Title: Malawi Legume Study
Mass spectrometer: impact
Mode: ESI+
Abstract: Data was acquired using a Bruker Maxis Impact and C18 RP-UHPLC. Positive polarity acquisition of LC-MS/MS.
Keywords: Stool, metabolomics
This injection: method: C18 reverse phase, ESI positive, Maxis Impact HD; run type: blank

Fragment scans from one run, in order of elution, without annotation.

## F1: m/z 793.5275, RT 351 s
#Ion m/z, rel_int [%]
217.084, 7
311.057, 7
471.021, 7
574.604, 11
613.384, 9
744.916, 8
750.103, 8
767.100, 7
785.196, 8
793.526, 100

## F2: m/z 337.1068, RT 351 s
#Ion m/z, rel_int [%]
153.021, 8
229.005, 7
234.958, 8
277.213, 7
303.033, 10
315.986, 9
319.188, 9
328.869, 7
335.220, 18
337.106, 100

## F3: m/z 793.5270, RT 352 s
#Ion m/z, rel_int [%]
153.112, 8
170.192, 8
427.325, 11
520.504, 9
521.396, 9
707.006, 9
737.509, 9
771.035, 11
777.179, 8
793.529, 100

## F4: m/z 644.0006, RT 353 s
#Ion m/z, rel_int [%]
136.007, 77
263.029, 72
268.042, 65
281.047, 100
317.060, 86
399.335, 67
573.037, 77
591.543, 91
602.018, 77
616.220, 79

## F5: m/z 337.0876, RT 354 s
#Ion m/z, rel_int [%]
94.080, 45
141.080, 51
249.185, 38
294.006, 42
297.032, 36
314.017, 100
324.850, 66
326.666, 57
335.234, 38
335.313, 38

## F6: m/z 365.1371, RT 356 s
#Ion m/z, rel_int [%]
134.924, 5
189.085, 9
245.110, 7
303.139, 6
304.282, 5
307.155, 9
326.226, 9
333.113, 6
361.909, 5
365.138, 100

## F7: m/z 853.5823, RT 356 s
#Ion m/z, rel_int [%]
107.010, 4
169.013, 3
256.950, 5
329.887, 3
332.911, 3
451.964, 3
598.042, 3
754.968, 3
808.039, 3
853.583, 100

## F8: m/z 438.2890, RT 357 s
#Ion m/z, rel_int [%]
147.029, 8
155.020, 8
198.961, 8
252.152, 10
319.687, 13
345.009, 7
401.440, 7
421.324, 10
435.218, 9
438.289, 100

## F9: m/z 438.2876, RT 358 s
#Ion m/z, rel_int [%]
175.136, 7
259.133, 5
341.305, 6
355.220, 5
399.020, 5
413.001, 7
424.467, 6
435.794, 6
436.309, 5
438.290, 100

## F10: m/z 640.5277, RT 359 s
#Ion m/z, rel_int [%]
101.101, 10
199.075, 31
242.290, 34
242.983, 5
271.027, 5
299.165, 19
399.251, 100
400.255, 19
561.011, 6
638.362, 6

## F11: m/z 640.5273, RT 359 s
#Ion m/z, rel_int [%]
133.090, 10
143.017, 9
199.080, 31
242.284, 33
243.294, 27
299.161, 30
399.254, 100
400.257, 17
637.446, 10
638.415, 10

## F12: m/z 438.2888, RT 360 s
#Ion m/z, rel_int [%]
172.958, 7
256.073, 8
298.996, 7
362.165, 8
370.065, 8
406.044, 10
413.030, 8
429.524, 9
435.797, 14
438.291, 100

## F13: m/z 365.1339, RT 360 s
#Ion m/z, rel_int [%]
283.159, 10
299.031, 8
310.001, 12
314.092, 9
331.024, 10
334.921, 7
337.700, 8
363.212, 9
363.258, 13
365.137, 100

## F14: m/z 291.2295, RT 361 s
#Ion m/z, rel_int [%]
88.041, 10
118.926, 8
122.089, 6
151.974, 7
172.952, 6
187.108, 6
246.058, 8
266.929, 6
284.929, 10
291.230, 100

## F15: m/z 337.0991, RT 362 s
#Ion m/z, rel_int [%]
116.997, 90
179.071, 83
217.104, 90
218.115, 73
225.094, 80
237.152, 67
271.158, 100
283.117, 77
298.937, 100
335.297, 83

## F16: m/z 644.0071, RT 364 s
#Ion m/z, rel_int [%]
89.070, 8
109.036, 9
225.018, 12
242.291, 9
281.049, 8
317.064, 32
399.255, 8
578.071, 7
601.014, 8
644.009, 100

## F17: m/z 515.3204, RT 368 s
#Ion m/z, rel_int [%]
151.106, 7
267.027, 7
418.171, 9
471.042, 7
471.505, 7
495.205, 8
505.131, 8
506.087, 8
513.194, 7
515.323, 100

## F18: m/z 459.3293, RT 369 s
#Ion m/z, rel_int [%]
117.099, 11
201.016, 9
210.106, 10
289.218, 11
413.190, 10
456.122, 10
456.327, 12
457.247, 19
457.302, 10
459.330, 100

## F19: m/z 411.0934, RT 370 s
#Ion m/z, rel_int [%]
131.956, 6
151.111, 5
182.129, 5
241.120, 5
327.206, 5
339.318, 5
342.005, 7
371.164, 6
377.316, 8
411.094, 100

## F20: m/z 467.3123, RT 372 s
#Ion m/z, rel_int [%]
118.103, 7
232.031, 7
232.140, 8
408.994, 6
427.293, 7
441.394, 8
445.140, 6
460.677, 8
464.306, 7
467.308, 100

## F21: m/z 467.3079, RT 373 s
#Ion m/z, rel_int [%]
95.087, 6
100.994, 4
121.106, 4
203.117, 5
242.288, 4
371.303, 3
415.212, 4
423.186, 5
465.251, 5
467.309, 100

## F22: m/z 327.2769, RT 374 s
#Ion m/z, rel_int [%]
95.023, 100
95.087, 30
97.108, 28
133.059, 36
147.055, 33
152.985, 29
170.109, 27
236.095, 30
310.313, 27
317.244, 28

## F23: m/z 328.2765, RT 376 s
#Ion m/z, rel_int [%]
77.014, 100
95.022, 77
119.037, 12
175.115, 14
211.100, 12
253.152, 14
291.245, 13
309.261, 22
310.304, 24
328.280, 33

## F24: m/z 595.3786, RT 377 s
#Ion m/z, rel_int [%]
149.971, 9
223.056, 9
236.241, 8
243.296, 10
439.223, 9
444.537, 9
484.731, 11
548.080, 10
592.470, 11
595.381, 100

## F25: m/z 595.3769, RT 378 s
#Ion m/z, rel_int [%]
125.005, 10
242.282, 10
243.125, 10
289.043, 9
312.996, 9
529.336, 10
552.971, 9
554.551, 11
593.338, 15
595.379, 100

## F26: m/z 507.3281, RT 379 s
#Ion m/z, rel_int [%]
125.100, 9
195.009, 34
274.062, 8
287.150, 7
299.061, 8
313.390, 9
337.286, 13
340.226, 8
446.068, 11
507.332, 100

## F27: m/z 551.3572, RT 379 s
#Ion m/z, rel_int [%]
163.022, 8
245.074, 11
254.275, 10
363.048, 9
414.008, 10
449.306, 13
453.322, 8
461.271, 11
519.060, 9
551.354, 100

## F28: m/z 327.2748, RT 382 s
#Ion m/z, rel_int [%]
77.012, 37
95.021, 25
95.094, 12
115.060, 8
163.150, 9
256.001, 10
310.285, 8
310.312, 34
311.331, 10
327.272, 100

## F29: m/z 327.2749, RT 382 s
#Ion m/z, rel_int [%]
77.012, 33
83.091, 14
95.021, 17
113.031, 12
127.064, 10
285.284, 13
293.288, 13
307.217, 12
310.312, 35
327.273, 100

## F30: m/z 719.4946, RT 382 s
#Ion m/z, rel_int [%]
136.925, 9
184.079, 23
306.269, 10
577.515, 16
579.526, 18
676.058, 9
683.203, 15
687.436, 10
694.359, 9
719.498, 100

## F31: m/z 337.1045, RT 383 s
#Ion m/z, rel_int [%]
149.139, 10
179.058, 8
199.093, 9
208.038, 9
240.152, 8
294.291, 9
318.087, 7
328.935, 7
331.185, 7
337.106, 100

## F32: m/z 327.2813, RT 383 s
#Ion m/z, rel_int [%]
77.012, 28
95.022, 60
125.139, 14
139.110, 14
161.099, 14
227.217, 16
253.253, 13
262.864, 14
310.315, 100
311.306, 17

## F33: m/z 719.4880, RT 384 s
#Ion m/z, rel_int [%]
185.085, 9
216.125, 9
266.262, 12
439.201, 9
564.697, 9
577.521, 31
629.325, 10
649.814, 10
688.147, 9
719.487, 100

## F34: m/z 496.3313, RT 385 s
#Ion m/z, rel_int [%]
99.089, 6
118.003, 7
142.819, 7
311.271, 6
313.264, 10
455.277, 7
477.249, 7
493.257, 6
493.836, 9
496.331, 100

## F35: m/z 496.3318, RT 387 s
#Ion m/z, rel_int [%]
175.135, 2
313.270, 4
339.124, 2
344.129, 3
353.305, 3
472.427, 4
492.544, 2
493.330, 2
494.341, 3
496.330, 100

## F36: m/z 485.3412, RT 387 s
#Ion m/z, rel_int [%]
81.039, 25
175.133, 33
186.128, 20
291.190, 26
295.225, 22
312.741, 18
313.284, 100
314.268, 27
440.226, 19
459.520, 21

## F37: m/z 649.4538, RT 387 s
#Ion m/z, rel_int [%]
227.949, 9
325.015, 12
325.987, 13
334.038, 11
535.288, 14
555.049, 9
569.505, 9
646.460, 9
647.236, 9
649.448, 100

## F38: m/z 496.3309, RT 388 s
#Ion m/z, rel_int [%]
81.036, 7
117.091, 7
184.076, 4
186.117, 4
229.054, 4
311.266, 5
313.271, 11
478.730, 5
494.261, 6
496.331, 100

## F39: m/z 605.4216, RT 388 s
#Ion m/z, rel_int [%]
110.025, 13
221.034, 8
241.085, 9
259.011, 7
296.201, 10
308.922, 7
514.965, 7
562.965, 8
592.506, 9
605.421, 100

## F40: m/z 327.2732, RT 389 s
#Ion m/z, rel_int [%]
77.012, 29
79.009, 5
89.071, 7
95.021, 7
96.022, 6
113.031, 6
309.268, 9
310.311, 18
311.318, 9
327.273, 100

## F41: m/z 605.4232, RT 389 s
#Ion m/z, rel_int [%]
131.079, 8
170.157, 13
256.915, 8
274.091, 8
289.177, 9
303.010, 13
325.088, 9
394.038, 8
561.011, 9
605.420, 100

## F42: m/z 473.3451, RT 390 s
#Ion m/z, rel_int [%]
108.093, 4
127.154, 4
157.125, 3
176.943, 4
200.924, 3
246.959, 4
309.208, 3
410.054, 4
448.269, 5
473.347, 100

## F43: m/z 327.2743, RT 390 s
#Ion m/z, rel_int [%]
77.012, 25
95.021, 40
114.033, 10
168.094, 7
173.103, 6
185.098, 7
309.259, 7
310.310, 13
325.237, 7
327.270, 100

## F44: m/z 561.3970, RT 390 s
#Ion m/z, rel_int [%]
236.042, 8
328.218, 7
458.147, 7
479.407, 7
507.012, 6
509.521, 7
536.292, 6
549.073, 7
550.217, 9
561.397, 100

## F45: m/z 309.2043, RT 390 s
#Ion m/z, rel_int [%]
97.108, 8
107.096, 7
121.093, 6
224.941, 7
237.111, 7
267.160, 7
288.967, 7
305.016, 8
307.217, 13
309.205, 100

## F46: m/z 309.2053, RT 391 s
#Ion m/z, rel_int [%]
83.092, 8
123.125, 13
149.012, 7
205.110, 7
210.978, 8
221.153, 12
239.122, 8
264.945, 10
283.832, 8
309.206, 100

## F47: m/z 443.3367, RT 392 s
#Ion m/z, rel_int [%]
183.090, 4
188.087, 5
223.234, 5
238.056, 7
241.100, 4
256.893, 5
370.260, 5
430.294, 4
441.333, 4
443.335, 100

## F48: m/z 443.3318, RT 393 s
#Ion m/z, rel_int [%]
167.069, 4
184.981, 6
235.022, 4
238.108, 4
318.141, 4
363.184, 4
369.653, 4
423.324, 4
441.225, 6
443.334, 100

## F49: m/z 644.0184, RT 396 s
#Ion m/z, rel_int [%]
138.012, 11
177.122, 11
234.042, 9
314.893, 8
317.013, 9
331.956, 8
435.250, 9
505.345, 8
591.575, 8
644.011, 100

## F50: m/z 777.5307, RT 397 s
#Ion m/z, rel_int [%]
280.900, 7
337.063, 10
500.350, 8
599.360, 10
608.054, 7
695.894, 8
736.490, 8
773.593, 8
775.689, 7
777.539, 100

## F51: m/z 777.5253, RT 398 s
#Ion m/z, rel_int [%]
125.008, 8
184.078, 12
255.028, 10
444.003, 12
498.211, 9
647.797, 10
735.480, 8
736.050, 12
774.305, 11
777.530, 100

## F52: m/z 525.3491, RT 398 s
#Ion m/z, rel_int [%]
106.055, 5
175.142, 6
267.267, 7
341.305, 26
342.305, 8
389.039, 5
421.267, 9
422.273, 5
475.545, 5
525.354, 100

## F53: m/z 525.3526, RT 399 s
#Ion m/z, rel_int [%]
89.068, 5
106.055, 10
155.079, 5
260.061, 5
339.286, 7
341.305, 50
341.345, 5
342.312, 14
421.276, 11
525.352, 100

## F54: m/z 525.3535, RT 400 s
#Ion m/z, rel_int [%]
88.044, 5
106.057, 4
117.099, 5
260.061, 3
341.307, 26
342.308, 3
421.269, 5
508.315, 5
523.834, 4
525.353, 100

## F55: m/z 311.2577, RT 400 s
#Ion m/z, rel_int [%]
80.952, 10
81.075, 7
105.033, 7
149.063, 9
198.936, 17
288.973, 9
303.178, 10
309.230, 11
309.331, 10
311.255, 100

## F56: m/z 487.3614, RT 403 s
#Ion m/z, rel_int [%]
115.974, 3
167.019, 2
188.993, 3
213.948, 2
216.031, 2
299.260, 4
313.275, 12
377.251, 2
386.839, 2
487.360, 100

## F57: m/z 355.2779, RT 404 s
#Ion m/z, rel_int [%]
111.012, 12
111.124, 15
131.098, 15
132.111, 12
313.286, 28
314.293, 29
331.304, 100
332.310, 33
353.280, 13
353.312, 16

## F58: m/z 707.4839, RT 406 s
#Ion m/z, rel_int [%]
184.078, 100
482.989, 13
495.249, 10
535.494, 12
542.965, 12
563.528, 12
616.340, 9
627.302, 10
644.008, 11
707.494, 77

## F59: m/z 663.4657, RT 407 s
#Ion m/z, rel_int [%]
196.085, 10
199.108, 9
299.253, 14
328.973, 9
524.500, 11
622.022, 12
627.507, 12
642.094, 10
661.405, 11
663.468, 100

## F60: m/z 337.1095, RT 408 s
#Ion m/z, rel_int [%]
111.007, 8
140.073, 6
165.171, 6
237.091, 5
294.003, 7
310.094, 10
311.956, 7
313.188, 6
335.219, 6
337.105, 100

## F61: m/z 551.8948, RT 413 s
#Ion m/z, rel_int [%]
88.048, 80
186.110, 80
234.177, 80
386.261, 83
480.226, 87
504.222, 100
521.044, 100
543.358, 83
545.360, 80
549.261, 87

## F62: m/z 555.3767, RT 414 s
#Ion m/z, rel_int [%]
117.099, 10
186.123, 15
216.924, 9
223.138, 11
448.865, 10
487.434, 9
504.589, 9
552.638, 9
553.521, 16
555.376, 100

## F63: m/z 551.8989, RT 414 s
#Ion m/z, rel_int [%]
87.054, 73
256.159, 56
289.132, 73
320.749, 61
331.250, 93
389.760, 100
394.788, 63
436.861, 66
499.533, 76
543.382, 66

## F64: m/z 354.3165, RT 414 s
#Ion m/z, rel_int [%]
95.091, 41
99.122, 23
117.082, 51
285.974, 24
329.265, 23
331.304, 100
332.303, 52
335.298, 28
349.309, 34
354.316, 50

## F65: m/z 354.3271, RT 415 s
#Ion m/z, rel_int [%]
77.013, 15
95.019, 10
127.158, 8
147.088, 7
251.276, 7
313.287, 34
331.223, 9
331.263, 10
331.303, 100
332.303, 20

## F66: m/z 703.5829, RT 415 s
#Ion m/z, rel_int [%]
124.998, 7
165.034, 6
184.079, 100
237.050, 6
308.297, 7
389.260, 6
424.226, 7
463.262, 6
567.556, 11
621.833, 6

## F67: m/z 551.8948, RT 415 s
#Ion m/z, rel_int [%]
83.089, 67
117.088, 63
155.186, 79
168.100, 67
520.576, 86
522.125, 81
527.549, 100
543.890, 70
549.287, 81
549.442, 70

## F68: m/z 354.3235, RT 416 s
#Ion m/z, rel_int [%]
77.012, 17
93.041, 17
117.079, 22
218.927, 21
313.298, 46
313.377, 14
314.290, 23
331.306, 100
332.308, 26
350.315, 19

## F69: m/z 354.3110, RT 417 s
#Ion m/z, rel_int [%]
99.067, 8
117.078, 20
131.091, 21
215.154, 9
219.105, 8
313.291, 14
314.299, 11
331.254, 11
331.307, 100
332.301, 15

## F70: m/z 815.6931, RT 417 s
#Ion m/z, rel_int [%]
184.077, 100
185.078, 18
433.949, 4
538.297, 4
552.495, 5
552.532, 16
553.536, 8
812.539, 5
813.672, 8

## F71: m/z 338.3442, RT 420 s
#Ion m/z, rel_int [%]
83.093, 12
84.092, 11
97.062, 7
100.081, 9
109.115, 8
198.186, 12
226.226, 7
303.304, 13
321.315, 13
338.345, 100

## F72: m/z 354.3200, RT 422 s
#Ion m/z, rel_int [%]
77.012, 7
83.091, 9
121.106, 14
149.105, 7
177.163, 5
313.292, 6
321.319, 18
331.298, 30
332.306, 7
338.342, 100

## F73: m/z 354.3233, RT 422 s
#Ion m/z, rel_int [%]
83.093, 10
135.088, 7
135.124, 7
313.297, 8
321.311, 12
331.305, 35
332.308, 14
338.343, 100
339.352, 6
354.320, 22

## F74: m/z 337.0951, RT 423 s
#Ion m/z, rel_int [%]
100.084, 49
128.115, 46
149.135, 45
191.181, 42
226.222, 39
234.243, 48
283.961, 46
303.306, 68
321.319, 100
335.250, 51

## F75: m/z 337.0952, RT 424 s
#Ion m/z, rel_int [%]
83.093, 62
86.070, 64
107.089, 77
111.123, 74
119.139, 82
175.117, 62
278.242, 100
303.305, 59
317.174, 67
335.200, 97

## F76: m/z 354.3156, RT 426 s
#Ion m/z, rel_int [%]
75.033, 20
147.085, 12
150.063, 12
287.331, 11
295.278, 15
313.295, 35
331.306, 92
332.303, 29
338.341, 21
354.317, 100

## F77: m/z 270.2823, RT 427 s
#Ion m/z, rel_int [%]
158.158, 12
173.132, 6
195.089, 6
233.227, 5
251.237, 6
270.279, 100

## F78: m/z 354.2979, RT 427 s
#Ion m/z, rel_int [%]
107.059, 15
113.033, 8
115.069, 10
117.076, 17
127.097, 11
148.087, 11
331.307, 100
332.306, 26
338.345, 12
350.315, 10

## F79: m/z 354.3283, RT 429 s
#Ion m/z, rel_int [%]
77.012, 11
95.023, 14
117.081, 12
119.074, 16
275.233, 10
313.296, 25
331.306, 100
332.306, 36
349.308, 13
350.317, 10

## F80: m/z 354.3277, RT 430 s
#Ion m/z, rel_int [%]
77.011, 11
95.022, 16
95.092, 12
117.080, 12
131.093, 19
313.292, 42
331.306, 100
332.298, 27
333.298, 16
350.307, 12

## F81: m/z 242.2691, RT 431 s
#Ion m/z, rel_int [%]
156.096, 79
161.984, 93
181.112, 100
184.892, 75
219.046, 89

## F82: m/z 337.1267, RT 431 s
#Ion m/z, rel_int [%]
93.043, 69
184.177, 63
200.859, 63
236.227, 100
273.166, 60
276.960, 57
277.218, 63
321.198, 86
321.317, 97
335.254, 54

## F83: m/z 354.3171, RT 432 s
#Ion m/z, rel_int [%]
131.092, 26
135.088, 11
153.100, 8
313.290, 22
331.267, 10
331.303, 100
332.306, 20
338.346, 9
349.326, 11
354.318, 46

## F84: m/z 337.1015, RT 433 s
#Ion m/z, rel_int [%]
164.881, 36
221.126, 30
235.152, 43
271.194, 30
277.080, 40
335.231, 36
335.264, 100

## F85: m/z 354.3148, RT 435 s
#Ion m/z, rel_int [%]
75.032, 18
77.015, 19
79.028, 18
117.077, 26
147.085, 20
184.078, 24
313.291, 20
331.302, 100
332.312, 40
354.319, 58

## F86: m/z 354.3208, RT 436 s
#Ion m/z, rel_int [%]
75.034, 12
77.013, 18
98.114, 10
113.085, 13
295.311, 9
313.298, 13
331.304, 100
332.303, 27
333.322, 13
354.323, 22

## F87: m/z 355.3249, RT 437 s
#Ion m/z, rel_int [%]
75.035, 21
77.011, 14
117.078, 29
118.080, 9
131.089, 16
313.292, 45
331.305, 100
332.297, 26
332.335, 10
333.303, 12

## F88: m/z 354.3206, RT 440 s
#Ion m/z, rel_int [%]
77.013, 22
93.036, 12
117.079, 12
245.228, 14
313.298, 22
314.297, 16
331.304, 100
332.310, 20
350.324, 14
354.323, 29

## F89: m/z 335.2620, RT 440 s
#Ion m/z, rel_int [%]
90.984, 39
162.919, 33
200.114, 36
202.097, 37
206.902, 31
273.184, 27
308.905, 33
333.213, 39
333.286, 59
335.260, 100

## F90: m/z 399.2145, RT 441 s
#Ion m/z, rel_int [%]
81.077, 5
89.063, 7
123.087, 6
184.076, 10
235.208, 5
255.772, 5
368.001, 11
376.958, 7
397.289, 7
399.210, 100

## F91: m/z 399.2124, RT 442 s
#Ion m/z, rel_int [%]
133.982, 3
137.102, 4
138.138, 4
156.136, 9
243.076, 12
367.008, 4
378.000, 10
382.731, 4
386.999, 4
399.212, 100

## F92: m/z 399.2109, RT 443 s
#Ion m/z, rel_int [%]
232.938, 8
243.060, 8
266.929, 11
274.712, 9
318.085, 8
325.997, 8
368.008, 16
378.004, 9
387.005, 8
399.213, 100

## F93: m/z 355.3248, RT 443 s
#Ion m/z, rel_int [%]
75.032, 11
95.023, 14
117.078, 21
131.092, 20
181.139, 8
313.291, 25
315.290, 10
331.304, 100
332.311, 39
349.310, 14

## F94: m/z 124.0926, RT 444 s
#Ion m/z, rel_int [%]
84.055, 7
113.969, 4
124.092, 100

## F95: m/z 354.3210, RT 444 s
#Ion m/z, rel_int [%]
75.034, 13
77.013, 25
117.079, 29
125.086, 12
131.093, 25
184.076, 15
313.293, 53
314.297, 11
331.303, 100
332.303, 22

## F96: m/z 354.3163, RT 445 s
#Ion m/z, rel_int [%]
107.059, 17
117.081, 17
313.252, 17
313.293, 24
314.300, 13
331.303, 100
332.299, 21
332.320, 14
349.317, 13
354.319, 28

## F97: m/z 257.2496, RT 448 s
#Ion m/z, rel_int [%]
83.091, 5
85.110, 13
89.067, 7
101.010, 5
103.080, 6
135.148, 6
149.138, 8
158.981, 6
161.117, 5
257.250, 100

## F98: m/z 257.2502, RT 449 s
#Ion m/z, rel_int [%]
85.107, 21
89.066, 10
97.072, 3
103.080, 8
139.110, 5
159.142, 8
160.146, 3
173.159, 4
187.172, 4
257.250, 100

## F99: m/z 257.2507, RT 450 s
#Ion m/z, rel_int [%]
83.058, 6
85.108, 12
89.067, 12
97.071, 6
103.081, 6
125.099, 5
131.112, 6
139.114, 6
205.179, 4
257.249, 100

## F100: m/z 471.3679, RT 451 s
#Ion m/z, rel_int [%]
140.072, 6
194.084, 6
195.139, 7
223.094, 6
251.046, 8
260.173, 8
346.247, 6
443.749, 7
469.217, 9
471.366, 100

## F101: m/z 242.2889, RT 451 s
#Ion m/z, rel_int [%]
82.951, 8
142.053, 6
178.993, 7
184.894, 5
196.108, 8
225.102, 7
242.287, 100

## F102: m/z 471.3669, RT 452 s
#Ion m/z, rel_int [%]
195.004, 6
204.946, 6
212.980, 6
213.009, 6
251.044, 6
258.950, 6
285.240, 8
350.284, 6
469.652, 6
471.367, 100

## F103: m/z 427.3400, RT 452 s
#Ion m/z, rel_int [%]
85.037, 7
151.076, 5
205.124, 5
222.973, 7
247.247, 7
252.877, 5
253.144, 6
388.202, 7
408.259, 6
427.341, 100

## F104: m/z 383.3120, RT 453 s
#Ion m/z, rel_int [%]
100.046, 7
119.092, 8
155.011, 7
233.159, 10
296.868, 7
352.307, 7
353.916, 9
372.783, 11
373.745, 9
383.314, 100

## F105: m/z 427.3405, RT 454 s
#Ion m/z, rel_int [%]
80.954, 5
83.091, 7
154.955, 4
184.063, 4
232.100, 5
244.845, 4
284.057, 4
340.842, 6
425.298, 11
427.341, 100

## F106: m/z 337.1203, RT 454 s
#Ion m/z, rel_int [%]
79.064, 86
123.110, 72
125.137, 69
127.096, 86
153.132, 100
198.874, 79
216.993, 83
314.985, 69
335.166, 83
335.257, 69

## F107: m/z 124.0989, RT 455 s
#Ion m/z, rel_int [%]
116.976, 100

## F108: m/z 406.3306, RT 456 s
#Ion m/z, rel_int [%]
78.011, 6
157.002, 7
264.275, 6
307.151, 8
338.213, 8
360.322, 19
362.851, 6
382.976, 8
399.341, 7
406.329, 100

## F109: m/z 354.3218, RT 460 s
#Ion m/z, rel_int [%]
75.032, 23
95.021, 17
107.062, 17
131.095, 19
145.107, 15
313.294, 34
331.304, 100
332.311, 45
349.310, 18
354.321, 64

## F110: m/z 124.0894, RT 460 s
#Ion m/z, rel_int [%]
106.076, 6
116.975, 5
124.091, 100

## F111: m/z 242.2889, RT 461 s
#Ion m/z, rel_int [%]
85.106, 12
173.066, 6
188.215, 3
242.290, 100

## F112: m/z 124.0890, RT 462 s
#Ion m/z, rel_int [%]
102.959, 3
113.968, 4
124.092, 100

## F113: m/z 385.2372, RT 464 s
#Ion m/z, rel_int [%]
171.004, 6
174.018, 8
184.077, 8
219.176, 8
224.212, 6
226.257, 7
287.123, 7
296.332, 6
338.343, 13
385.238, 100

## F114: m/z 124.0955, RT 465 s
#Ion m/z, rel_int [%]
107.066, 6
124.093, 100

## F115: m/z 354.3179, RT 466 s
#Ion m/z, rel_int [%]
77.013, 17
79.030, 7
131.093, 22
136.088, 9
147.087, 10
313.297, 21
314.295, 10
331.307, 100
332.299, 15
354.322, 32

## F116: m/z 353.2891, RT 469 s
#Ion m/z, rel_int [%]
77.013, 12
117.078, 8
131.092, 10
147.090, 12
313.292, 34
314.296, 6
331.304, 100
332.308, 11
349.319, 10
353.286, 10

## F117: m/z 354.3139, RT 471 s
#Ion m/z, rel_int [%]
77.013, 15
90.984, 20
117.060, 13
129.077, 12
135.085, 12
313.294, 35
314.300, 11
331.305, 100
332.323, 20
354.318, 53

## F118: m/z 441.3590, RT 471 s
#Ion m/z, rel_int [%]
109.107, 10
127.039, 10
151.118, 9
151.137, 11
167.147, 7
184.897, 7
383.927, 10
400.959, 8
422.808, 9
441.354, 100
